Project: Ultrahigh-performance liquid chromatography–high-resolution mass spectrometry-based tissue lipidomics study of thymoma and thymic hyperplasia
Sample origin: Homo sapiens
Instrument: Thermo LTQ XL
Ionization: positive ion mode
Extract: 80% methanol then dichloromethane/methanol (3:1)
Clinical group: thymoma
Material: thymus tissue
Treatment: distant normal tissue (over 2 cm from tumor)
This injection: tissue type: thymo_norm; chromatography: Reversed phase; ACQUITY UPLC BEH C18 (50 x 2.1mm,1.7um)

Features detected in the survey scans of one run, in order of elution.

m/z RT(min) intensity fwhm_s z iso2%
798.679 14.94 4.0e4 6 1 10
684.611 14.94 2.1e4 15 - -
104.106 14.94 1.9e4 15 - -
580.601 14.94 1.0e4 6 1 -
1158.782 14.94 6.8e3 6 1 -
902.742 14.96 6.4e4 12 1 -
250.956 14.96 3.9e4 39 - -
830.704 14.96 9.1e3 5 1 -
907.697 14.96 6.8e3 9 1 -
103.421 14.96 5.8e3 7 - -
858.714 14.96 5.1e3 25 - -
103.122 14.98 2.5e4 35 - -
992.844 14.98 1.7e4 10 1 19
1018.861 14.98 1.1e4 8 1 -
196.816 14.98 1.0e4 10 - -
990.829 14.98 9.9e3 12 1 -
782.686 14.98 4.8e3 24 1 -
956.789 14.99 7.8e4 9 1 -
123.055 14.99 5.6e4 455 - -
844.676 14.99 2.4e4 10 1 12
716.637 14.99 2.0e4 6 1 -
744.669 14.99 1.9e4 7 1 -
870.691 14.99 1.8e4 9 1 -
198.704 14.99 8.2e3 14 - -
964.777 14.99 5.6e3 36 - -
794.812 14.99 4.9e3 10 - -
933.712 14.99 4.9e3 11 - -
760.618 14.99 4.7e3 6 - -
928.757 15.01 4.5e4 12 1 -
803.699 15.01 3.0e4 6 1 -
849.835 15.01 1.4e4 8 1 -
964.813 15.01 1.1e4 12 1 -
623.642 15.01 6.5e3 8 - -
800.303 15.01 4.8e3 25 - -
630.615 15.03 1.6e4 11 1 -
560.574 15.03 9.2e3 10 1 -
534.559 15.03 7.2e3 6 - -
942.798 15.03 5.2e3 13 - -
894.690 15.04 5.9e3 7 1 -
819.662 15.04 4.9e3 9 - -
